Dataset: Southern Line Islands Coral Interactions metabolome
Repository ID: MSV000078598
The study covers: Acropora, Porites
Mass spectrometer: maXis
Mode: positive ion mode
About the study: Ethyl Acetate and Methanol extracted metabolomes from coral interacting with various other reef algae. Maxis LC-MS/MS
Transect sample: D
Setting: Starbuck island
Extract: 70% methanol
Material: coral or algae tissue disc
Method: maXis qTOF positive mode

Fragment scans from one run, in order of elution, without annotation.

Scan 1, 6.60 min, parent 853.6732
{"moz": [107.9793,115.0898,183.1207,363.2620,415.2910,437.2629,464.2592,482.1886,484.8541,581.3137,585.3471,618.3386,634.2232,652.1887,672.8398,677.2822,679.2416,705.7441,722.7502,734.1282,751.9457,779.0837,808.1111,835.5219,851.6511,851.7673,851.9241,853.6800], "int": [34,33,35,37,28,33,34,24,14,30,28,28,33,18,40,32,12,28,22,21,34,25,24,38,21,22,29,100]}

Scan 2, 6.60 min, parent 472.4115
{"moz": [113.0086,117.0799,129.0676,139.1634,145.1194,147.1357,162.1737,170.1214,183.1099,189.1381,203.1946,208.1442,236.1711,309.1980,311.7547,313.2396,333.1688,336.2458,347.2289,387.1947,391.1606,409.2370,415.2870,431.3354,454.3966,456.4142,472.4075,472.4166], "int": [38,43,43,41,42,37,37,43,41,38,47,45,75,39,38,37,45,40,44,100,38,74,37,38,60,44,77,46]}

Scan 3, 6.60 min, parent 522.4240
{"moz": [98.9932,104.1147,121.1113,162.1281,174.1718,184.0894,185.0932,187.0171,187.1614,200.1419,236.1722,237.1806,250.2002,262.1461,269.2382,275.1920,289.1772,293.2020,301.1728,321.0091,417.3663,431.3478,433.3402,505.4393,518.9078,519.3768,520.3824,522.4316], "int": [23,45,24,21,26,74,27,22,22,24,76,45,32,21,21,26,23,22,22,23,22,23,36,23,21,21,21,100]}

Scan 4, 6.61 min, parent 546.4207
{"moz": [104.1155,123.0488,133.1598,184.0897,223.1096,236.1713,247.1212,258.1651,258.3155,278.2315,304.2399,306.2385,310.2594,323.0236,343.7438,345.1882,357.0520,374.3160,406.0903,437.2878,439.0127,457.3289,469.0362,484.8497,485.3070,488.3402,526.4526,528.2352], "int": [31,27,22,100,22,22,25,26,30,27,79,66,23,22,26,23,22,24,24,23,35,26,22,29,39,22,23,25]}

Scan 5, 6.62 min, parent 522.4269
{"moz": [103.0926,104.1188,135.0939,137.9544,139.0601,184.0928,197.0983,221.0688,223.1721,236.1733,293.1441,313.2995,326.0320,326.8843,331.2185,339.3283,354.8814,361.3033,366.2314,368.0921,381.1166,433.3293,445.3453,445.8622,461.2961,467.2575,477.2362,522.4323], "int": [15,25,13,14,13,70,14,12,14,49,13,13,14,12,14,18,13,12,14,19,14,20,13,14,22,13,14,100]}

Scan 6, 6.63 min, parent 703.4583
{"moz": [153.1129,164.9509,223.1691,257.1332,265.1614,291.2591,303.2593,305.9342,359.3311,363.1444,379.0212,394.3636,398.0999,402.0293,405.2724,406.3510,409.2451,419.2308,541.1451,541.8352,549.7356,560.2296,566.8589,641.4065,643.3235,643.9951,675.2790,703.4583], "int": [15,19,20,21,18,18,15,15,18,15,18,15,19,25,21,20,18,21,20,15,21,23,17,18,18,16,18,100]}

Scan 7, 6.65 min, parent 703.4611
{"moz": [177.1051,226.9134,232.0695,237.7590,271.1161,309.1665,349.2272,352.2018,357.1761,361.2309,365.2221,394.1818,395.3049,407.2222,408.3918,425.2924,481.3410,514.8757,561.1392,562.8946,581.7409,609.3289,611.3155,615.4020,619.4180,671.3589,701.4886,703.4619], "int": [31,21,31,32,21,25,26,22,22,27,21,22,21,26,23,30,22,33,23,22,26,22,20,25,23,22,20,100]}

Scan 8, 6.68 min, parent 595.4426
{"moz": [116.0785,134.0940,139.0812,139.1235,141.1829,155.1243,232.0513,265.2198,267.1422,271.1751,284.1860,287.9565,309.1560,315.1978,317.2294,330.9417,333.3105,352.9417,369.2709,392.1611,406.0983,412.0079,462.0659,465.9591,532.0206,533.3299,537.3918,595.4443], "int": [17,15,16,19,17,15,18,20,16,17,17,16,16,17,16,19,17,15,26,21,15,19,18,19,17,23,15,100]}

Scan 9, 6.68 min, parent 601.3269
{"moz": [132.9991,207.1232,209.0268,259.3113,267.1455,269.8264,307.2411,319.2747,335.2480,338.9045,341.0809,341.1801,345.2881,350.2545,375.2486,389.9451,390.3299,393.2813,422.3216,427.8905,447.8607,448.8680,545.6364,561.3090,591.1816,598.2949,599.3860,601.3257], "int": [23,23,21,22,22,28,25,23,23,22,22,25,26,28,22,26,27,23,22,22,24,27,25,21,26,22,28,100]}

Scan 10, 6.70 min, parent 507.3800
{"moz": [119.0958,138.1041,168.9733,177.0068,184.0997,208.1241,249.1749,267.1748,291.1827,293.1971,293.2165,311.2992,314.8763,337.3124,363.2506,371.2877,395.8750,397.2663,408.0540,421.2665,428.8586,435.2009,435.3047,471.2243,475.6678,505.3383,505.3806,507.3827], "int": [16,15,16,16,15,15,15,19,15,30,22,17,16,17,15,16,19,19,19,18,19,21,15,15,18,17,48,100]}

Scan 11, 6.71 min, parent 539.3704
{"moz": [103.0502,124.1309,145.1146,163.0849,187.1641,209.2110,219.1258,223.1156,245.2474,246.2615,278.2083,303.1380,311.2208,354.0682,397.2941,397.8656,410.8759,432.5143,473.3611,477.2928,481.4267,503.2446,509.2996,519.4293,537.3318,537.3929,537.8672,539.3765], "int": [28,28,27,23,22,24,25,23,26,40,22,23,28,24,31,24,24,23,22,27,28,23,24,22,23,76,28,100]}

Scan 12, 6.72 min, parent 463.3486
{"moz": [125.0952,133.1185,193.0977,201.0920,204.1548,205.0858,223.0799,236.1673,255.1804,277.1667,278.1651,297.1003,301.1866,304.2202,308.9531,327.0715,331.2206,338.8275,340.2653,373.6886,396.4217,401.1916,402.9197,419.2048,437.2254,461.3362,461.3795,463.3494], "int": [16,15,13,12,14,15,15,14,15,13,15,15,16,12,12,19,14,16,18,22,13,25,13,16,13,14,14,100]}

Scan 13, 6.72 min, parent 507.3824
{"moz": [104.1239,153.0636,157.1388,193.1005,195.0192,197.1514,237.1639,265.1388,267.1585,275.1953,305.2452,313.3139,314.3079,318.2761,319.2641,334.2014,337.3051,343.2310,369.1927,374.9363,427.3267,430.5255,447.3260,484.3195,505.3879,505.5065,505.7034,507.3794], "int": [14,14,12,14,21,14,12,11,13,11,11,15,11,14,11,14,12,12,15,13,14,11,11,14,11,12,13,100]}

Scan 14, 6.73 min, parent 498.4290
{"moz": [57.9164,126.0834,139.0976,149.1513,196.8302,221.2494,236.1725,237.1394,237.1670,240.1281,258.3219,281.1909,286.3342,307.1675,312.8769,313.3102,325.1162,327.3235,363.9756,415.2302,418.8478,431.2279,467.3651,470.9003,480.4162,481.4132,496.4006,498.4280], "int": [32,26,19,26,26,22,93,22,21,23,26,21,24,22,30,20,24,26,23,23,24,29,24,21,21,20,31,100]}

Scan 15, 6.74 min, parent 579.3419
{"moz": [107.9814,186.1172,195.1554,196.0908,196.9614,207.0144,213.0082,224.9956,235.1543,249.0273,269.2317,275.1920,286.3348,294.3586,338.3038,340.9228,353.3019,354.3043,355.3167,359.2443,388.1941,464.2849,465.3191,521.3000,524.4359,577.4103,577.4761,579.3486], "int": [12,13,14,12,13,13,13,13,14,21,13,13,12,14,12,16,100,20,16,13,13,13,13,13,13,15,21,27]}

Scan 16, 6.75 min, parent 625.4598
{"moz": [241.0265,319.1858,323.6786,339.2124,342.1662,361.3374,370.0116,386.2318,417.9114,427.2073,437.0298,454.3203,467.3737,475.3423,475.3900,514.8215,515.7659,523.2924,540.6960,554.3046,556.1666,564.2460,583.3263,594.3239,595.9506,607.1690,623.4852,625.4545], "int": [10,9,12,8,11,10,13,8,10,8,10,8,9,10,13,9,12,9,11,9,9,9,10,9,9,10,9,100]}

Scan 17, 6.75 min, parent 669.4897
{"moz": [127.9880,232.2029,240.9863,261.1383,267.1878,273.1355,278.1784,294.2117,301.1797,331.1591,331.2206,345.0602,361.2731,371.1995,377.2975,392.2202,397.2108,407.2583,440.9625,491.1418,500.3909,501.1704,522.8235,523.3106,546.3713,636.4106,666.5198,669.4855], "int": [23,22,17,20,17,19,16,23,16,17,20,18,18,19,18,16,24,16,19,15,21,18,16,17,19,17,19,100]}

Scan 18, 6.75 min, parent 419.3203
{"moz": [123.1306,133.1185,151.0901,185.0326,188.0065,189.0067,193.0811,249.0398,257.3247,275.1755,289.1704,295.0659,295.2368,295.7501,310.2454,311.0874,322.9163,333.1651,334.2487,336.8922,337.2357,351.2872,353.2328,357.2401,413.4758,417.1996,417.2891,419.3195], "int": [17,17,18,16,18,15,18,16,18,17,14,18,19,15,22,18,15,19,22,15,16,16,14,14,17,14,14,100]}

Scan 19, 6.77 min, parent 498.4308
{"moz": [120.1058,121.0829,123.1239,141.0009,144.1093,163.0875,236.1719,237.1726,238.1803,251.1583,253.8879,262.9975,263.9571,271.1647,291.2659,325.3028,332.2647,357.1782,368.4550,408.3355,409.2612,427.5077,436.4136,446.2910,467.3737,480.4156,481.4084,498.4284], "int": [13,12,13,9,9,10,100,18,10,14,14,10,10,9,9,11,9,10,10,10,14,13,10,15,11,39,19,95]}

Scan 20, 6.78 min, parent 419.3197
{"moz": [103.0825,108.0952,127.0507,142.0736,153.1030,160.1169,178.0999,179.1587,187.0933,199.1098,203.1691,228.8876,233.0165,236.9708,255.2249,268.9737,279.1120,285.1532,286.3342,309.2348,320.2500,331.1808,361.2655,363.2658,401.0202,417.2900,417.3623,419.3218], "int": [13,10,10,20,15,9,12,10,13,10,11,9,11,10,11,10,9,11,11,10,11,13,11,12,11,9,10,100]}

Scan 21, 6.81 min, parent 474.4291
{"moz": [118.0879,121.1179,133.0772,140.1607,144.1195,148.1345,169.0406,177.1820,187.0507,191.1609,199.1632,200.1491,202.1773,209.1074,215.1983,235.1451,236.1737,237.1742,288.2632,308.1908,309.1700,359.2934,369.2845,372.4392,405.2043,429.3328,456.4180,474.4253], "int": [14,11,12,16,14,11,12,11,11,13,14,13,13,11,11,15,100,32,11,12,11,15,11,12,11,11,20,68]}

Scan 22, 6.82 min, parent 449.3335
{"moz": [107.9587,123.1283,129.0712,135.0615,181.1034,189.1792,198.0328,245.1476,264.2935,279.1918,303.9322,320.9093,348.1976,349.2718,353.3046,367.3249,369.2118,403.2144,403.2554,406.0341,407.1459,416.3219,421.2097,446.4236,447.2586,447.3807,447.4322,449.3308], "int": [11,10,11,12,13,12,10,11,11,11,12,12,12,11,12,12,14,10,12,11,11,10,10,26,14,10,18,100]}

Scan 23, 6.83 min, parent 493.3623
{"moz": [104.1137,115.0791,116.1159,134.9954,195.0831,197.0117,201.1767,208.9520,231.9967,265.1258,288.9471,307.1748,308.8551,308.9531,312.9050,321.2303,338.1025,340.1221,368.7224,381.2306,382.8984,383.1827,402.3526,409.3341,429.9269,475.3119,491.2299,493.3589], "int": [24,32,27,41,26,27,27,30,27,26,35,25,27,32,26,25,26,28,33,26,26,29,27,40,29,39,25,100]}

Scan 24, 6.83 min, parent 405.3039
{"moz": [130.0681,133.0780,136.0858,138.1088,153.1079,157.0814,163.1078,177.1422,185.1057,190.0809,231.0306,234.1207,236.7870,242.1340,242.1991,257.1523,281.1608,289.2347,290.1087,293.1839,294.1709,303.3009,304.2292,305.2452,327.2227,361.1255,403.2874,405.3026], "int": [24,39,19,26,20,19,19,25,21,23,20,19,26,21,18,22,19,23,23,21,19,20,23,23,19,19,19,100]}

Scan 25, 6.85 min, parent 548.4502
{"moz": [91.0649,135.1332,140.0453,209.1707,236.1746,237.1854,241.1068,249.1341,253.0767,255.0405,255.0882,270.3399,275.1953,292.1396,344.6855,386.0675,403.3314,404.8918,404.9359,446.2615,451.2538,464.3922,489.4097,490.3613,493.2879,508.8460,519.1754,548.4539], "int": [22,32,22,22,24,22,24,21,19,19,23,19,22,20,25,19,21,20,20,20,22,19,21,19,21,20,21,100]}

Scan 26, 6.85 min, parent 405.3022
{"moz": [105.0827,120.0993,123.0533,147.0947,153.1572,164.9356,184.1510,190.1495,192.1502,220.9623,224.9478,235.1238,241.1408,251.1488,278.1992,282.8789,290.2003,293.1661,294.1742,304.2064,307.9253,345.2326,346.2060,348.2199,350.9179,388.3039,403.2914,405.3011], "int": [45,39,31,35,31,34,31,37,36,33,52,42,42,57,33,39,31,34,51,59,43,37,33,32,35,35,40,100]}

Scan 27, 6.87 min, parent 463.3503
{"moz": [96.0957,121.1113,123.0611,163.1256,177.1846,205.0687,207.0630,215.1166,253.2287,269.9604,289.0113,291.9287,295.1240,316.0090,333.2414,341.2119,342.2030,354.0720,375.2910,375.9198,377.2365,391.2157,397.2980,405.2564,442.8915,446.3330,461.3725,463.3503], "int": [9,8,11,8,9,8,9,17,8,9,8,10,9,8,8,12,8,9,8,9,13,9,9,8,8,8,11,100]}

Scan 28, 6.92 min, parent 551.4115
{"moz": [105.0460,141.1427,184.0889,233.1441,236.1706,251.1141,266.2094,321.3159,323.1309,361.2731,376.2981,377.2214,379.3274,392.2123,402.0532,417.4070,419.2227,447.2586,463.3355,487.4126,494.3273,495.3944,510.2703,517.2134,548.4426,549.3623,549.4545,551.4128], "int": [11,10,12,11,22,11,11,12,10,12,15,10,13,11,13,12,10,10,12,12,11,12,11,10,45,10,18,100]}

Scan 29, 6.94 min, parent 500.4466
{"moz": [149.8815,152.0556,152.0802,173.1567,179.0814,189.0888,193.1005,203.9358,236.1778,282.1964,289.1670,289.2415,291.1505,312.2294,329.2385,335.2866,339.3224,349.1565,352.9829,401.4468,402.4325,421.9821,441.3011,459.2911,467.3522,482.4341,498.3626,500.4438], "int": [37,26,19,23,19,23,21,19,86,19,22,19,19,20,24,23,21,18,21,30,21,19,20,19,24,32,20,100]}

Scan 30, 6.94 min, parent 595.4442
{"moz": [119.1045,133.1139,157.1363,225.1688,248.1047,249.0147,251.1457,270.3410,291.9899,301.1728,304.9185,305.2000,319.2143,334.6709,339.0474,349.2421,387.2573,400.8966,404.8999,413.2047,455.2838,507.3788,514.2933,515.3824,530.8735,537.4057,552.1505,595.4373], "int": [16,19,19,17,22,15,15,30,18,16,18,16,15,18,19,15,21,18,19,17,22,18,16,17,22,16,18,100]}

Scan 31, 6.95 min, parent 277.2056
{"moz": [111.0601,113.0681,115.0386,136.9440,149.0352,152.0605,152.9011,156.0553,157.1163,159.0609,166.9920,168.9733,172.0793,199.9195,214.0174,216.1161,216.9627,233.0226,234.9703,236.9770,241.1470,248.8702,252.9848,257.2481,260.2642,262.1138,269.0847,275.2778], "int": [36,30,33,30,100,28,35,34,29,28,32,36,32,40,31,28,28,28,28,33,24,26,25,30,21,23,29,25]}

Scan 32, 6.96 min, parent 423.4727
{"moz": [98.0075,123.1244,125.0306,127.1225,140.1572,141.1632,146.9933,147.0730,149.1440,169.0716,180.0069,187.0089,205.1143,218.9343,235.0505,235.1577,239.0467,244.1421,261.0676,265.0124,266.9146,274.1166,283.6964,309.2308,321.2624,332.9181,421.3295,423.4703], "int": [13,13,14,13,100,27,14,12,24,17,16,14,15,13,13,13,14,13,12,14,16,14,13,26,15,14,21,13]}

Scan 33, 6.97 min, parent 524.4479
{"moz": [123.1283,144.1152,157.0989,187.0253,188.1676,210.9893,223.0769,223.1156,236.1728,270.3391,281.1909,289.1839,315.2367,337.1625,365.3058,390.0670,432.2246,435.3524,452.8789,459.4384,479.3257,483.0238,491.1373,498.5848,502.8517,506.4288,522.6537,524.4472], "int": [22,24,22,22,27,22,22,25,52,63,27,37,22,27,27,31,23,42,26,25,26,25,28,29,24,23,24,100]}

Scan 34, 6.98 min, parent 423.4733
{"moz": [95.0896,119.0980,140.1558,157.0689,169.0483,190.1084,223.1453,258.2963,261.1769,263.1476,269.1533,283.1636,291.1563,296.9013,301.2557,309.2293,335.2574,338.8752,339.1610,342.2693,346.9211,357.1761,380.9068,403.3154,419.2145,420.3469,421.2588,421.3269], "int": [22,24,100,22,18,22,23,16,16,17,22,18,18,16,20,21,16,21,20,20,20,16,20,19,18,19,18,31]}

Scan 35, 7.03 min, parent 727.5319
{"moz": [107.9814,115.0834,223.1156,231.1637,280.9973,283.0731,330.2433,335.1845,335.2429,341.3309,349.2000,371.1803,375.2948,397.2346,406.3310,415.1815,419.2277,433.3261,436.2396,439.2588,459.3275,481.9876,519.4702,611.7930,616.2566,679.3973,694.8304,727.5345], "int": [12,13,13,11,12,11,12,12,14,9,19,9,14,15,10,9,10,12,9,14,10,13,10,9,15,17,12,100]}

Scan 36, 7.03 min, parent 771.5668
{"moz": [140.0736,181.1034,184.0889,207.1776,222.1652,263.2300,273.2440,306.2372,330.9418,374.2545,375.2910,406.3591,453.2433,578.4523,584.4084,619.2100,636.7772,637.3650,638.1592,640.2778,655.4256,676.1844,683.8300,697.1619,701.8102,741.4919,769.5241,771.5716], "int": [47,27,30,39,46,38,31,29,40,29,38,38,41,28,28,42,47,29,35,36,33,29,30,30,28,33,33,100]}

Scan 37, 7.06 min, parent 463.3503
{"moz": [119.0936,139.0930,139.1258,165.0992,185.1302,186.0249,199.1154,204.1292,207.0229,293.2108,296.1815,299.2243,301.1935,314.1315,315.2296,321.1232,341.2145,345.1771,345.2067,349.1491,364.1351,365.1891,379.1917,383.1983,401.2076,401.2953,460.4473,463.3513], "int": [6,7,6,6,5,6,12,5,5,5,6,5,5,6,5,6,12,5,6,5,7,9,5,5,5,5,12,100]}

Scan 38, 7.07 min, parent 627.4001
{"moz": [169.0664,177.1343,267.1552,270.3367,278.1919,291.2659,301.1700,302.1726,303.1767,311.0207,323.2132,335.1541,341.2757,346.3097,347.2066,349.2134,349.2635,350.2181,351.2109,351.2366,353.2447,367.2296,427.3020,436.8593,501.3130,528.9949,558.1774,625.3270], "int": [12,8,8,9,10,7,72,21,7,9,8,9,8,9,9,100,13,18,14,9,9,8,9,8,8,9,8,8]}

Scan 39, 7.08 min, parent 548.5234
{"moz": [133.1005,148.1515,181.0365,228.2075,234.9254,236.1792,270.1076,273.1387,275.1094,280.2004,291.2610,301.1918,303.7552,322.0941,331.1808,339.2166,365.1841,365.2716,377.3600,403.2514,404.3434,409.4102,421.4590,437.2421,442.9292,445.3705,493.2702,532.4539], "int": [44,39,42,45,40,100,48,39,41,53,63,43,50,39,44,44,41,38,37,39,42,50,45,44,39,37,50,71]}

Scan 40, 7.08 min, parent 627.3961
{"moz": [104.1158,168.0483,173.1070,194.1363,226.2004,269.1533,270.3392,301.1722,302.1757,311.2664,335.1481,340.6619,349.2121,349.3004,350.2197,350.2732,350.3141,351.2685,366.1966,367.1304,373.2809,391.2747,459.2336,460.8346,508.3836,524.8098,581.3474,625.4565], "int": [11,12,13,11,11,10,13,100,32,11,11,12,81,13,68,11,21,11,12,13,11,12,11,16,13,14,11,12]}

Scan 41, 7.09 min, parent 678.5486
{"moz": [123.1261,127.1652,129.0259,133.0974,135.1101,149.1076,166.1084,177.1367,209.1304,217.1620,227.2373,255.1836,291.2557,296.1713,301.1741,301.2419,308.8621,325.1628,349.2078,351.1939,365.2336,378.2350,400.2979,498.7893,499.0205,555.2516,593.1162,657.3073], "int": [65,67,52,65,58,56,54,78,52,66,58,53,51,53,100,54,57,62,65,95,49,54,96,66,59,56,58,52]}

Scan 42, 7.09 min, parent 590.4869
{"moz": [93.0779,133.0948,141.1569,150.1131,177.1279,193.1032,225.0403,249.1309,258.3059,264.9865,286.2096,291.2561,293.1916,309.1700,313.2396,335.3048,336.3152,343.1757,349.2139,350.1987,371.1649,371.9323,388.1823,390.2556,399.2285,487.1929,588.3366,588.4283], "int": [69,95,61,73,92,89,64,75,70,75,73,92,64,67,77,75,84,66,66,64,73,66,88,66,62,64,69,100]}

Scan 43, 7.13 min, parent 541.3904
{"moz": [121.1157,123.1283,133.1001,165.1043,202.1915,209.1448,211.1443,226.0717,243.1416,247.2338,261.1898,263.1481,270.3404,282.0760,291.1776,292.2621,301.1659,307.2516,332.9435,334.8749,365.1841,371.1995,384.1067,420.9197,462.8407,467.2575,481.2188,541.3895], "int": [13,14,14,13,15,12,12,12,14,14,12,24,18,12,14,12,25,12,18,15,13,14,14,14,12,13,14,100]}

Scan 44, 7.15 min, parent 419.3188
{"moz": [107.0177,114.0756,127.0485,131.0597,140.1678,142.0712,171.0724,175.0056,189.0040,246.1522,276.1901,285.1297,289.1501,293.1676,294.1708,307.0597,307.1469,309.2155,320.9414,332.1232,334.1431,338.3477,354.8177,371.2762,373.3539,410.0911,417.2321,419.3205], "int": [4,4,4,4,4,4,4,4,5,5,4,5,5,10,4,4,5,4,4,5,5,5,4,4,4,5,5,100]}

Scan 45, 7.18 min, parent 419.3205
{"moz": [95.0954,127.0530,133.0335,140.1584,158.0283,171.0781,174.0615,177.1078,200.1194,249.1466,267.2171,279.0754,293.1640,293.2668,300.9760,303.1276,307.2481,320.2215,333.1999,340.8861,353.2784,357.2815,384.8795,400.2990,417.3001,417.3441,417.3774,419.3199], "int": [3,3,3,5,3,8,3,3,3,4,3,4,11,4,4,4,3,4,5,3,3,3,3,4,4,3,3,100]}

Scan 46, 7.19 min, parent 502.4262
{"moz": [89.0626,107.9752,133.0944,133.9949,175.0530,175.1504,192.1060,201.1484,211.0056,225.0075,236.1810,241.2366,251.1488,253.0672,275.2283,277.2032,284.2196,290.0545,291.2607,305.1757,318.1802,319.9544,333.1724,350.2397,373.2924,385.0084,404.9079,482.4226], "int": [72,74,67,67,69,66,83,71,88,66,66,72,66,67,67,69,69,69,83,76,69,76,66,90,74,78,100,67]}

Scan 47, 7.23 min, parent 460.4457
{"moz": [111.0538,127.0866,172.8373,179.1001,184.0592,186.1064,188.0775,216.0898,222.1533,232.1453,248.0043,249.1624,263.1557,280.9973,288.1964,306.1884,309.2435,311.1576,313.2255,341.2126,343.2310,343.2642,347.2622,349.2135,361.2730,405.2684,457.3503,460.4458], "int": [15,16,20,17,17,17,18,22,17,22,15,15,19,15,20,18,17,17,15,33,19,18,16,28,16,15,17,100]}

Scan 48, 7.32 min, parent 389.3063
{"moz": [81.0036,124.1309,134.0871,135.0291,135.1332,147.1309,149.0387,195.0887,199.0564,207.0573,212.1752,222.1355,227.1203,227.1983,250.2034,261.2252,262.2019,269.2349,274.0771,276.2289,279.0987,279.2217,281.1274,290.2375,319.3672,344.9109,371.2838,376.2517], "int": [38,40,47,53,35,42,76,47,43,38,61,43,44,55,40,37,100,36,45,58,65,36,39,37,39,46,41,43]}

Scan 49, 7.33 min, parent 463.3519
{"moz": [150.1521,157.1163,177.1066,212.9443,231.1183,241.0481,242.9803,243.1106,248.1266,253.1653,263.1751,272.0247,307.2272,337.1991,342.2119,343.2325,350.2097,365.1727,373.2963,380.0294,394.0751,416.3341,421.3445,445.2655,447.3723,461.2810,461.3239,463.3490], "int": [24,25,31,29,26,30,24,26,27,25,26,26,27,46,30,29,27,35,25,37,28,29,24,26,26,47,52,100]}

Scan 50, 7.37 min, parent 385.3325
{"moz": [69.0531,109.0763,121.1157,149.1367,162.1052,187.1669,188.1211,203.0585,209.2139,213.0721,215.9084,226.9374,261.1769,268.3180,278.8959,286.3484,299.0935,326.0140,331.2351,332.9036,333.1724,337.2310,338.3697,357.3116,366.3261,370.2720,376.9006,385.3346], "int": [16,15,12,19,15,12,12,13,14,15,19,20,15,12,13,18,17,14,18,13,14,14,14,12,13,13,16,100]}

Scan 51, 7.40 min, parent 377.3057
{"moz": [52.9661,100.0815,121.1157,123.1305,127.0911,161.1134,171.0886,182.1442,186.9872,189.1802,193.1032,216.1747,221.1340,235.1543,237.1486,241.2212,258.9204,260.9036,263.1742,268.2169,277.1469,291.1828,294.3654,303.2905,309.2120,313.2290,320.2215,333.2414], "int": [38,36,34,39,46,35,41,40,37,100,39,35,47,41,38,42,41,35,38,38,41,36,34,40,39,37,37,42]}
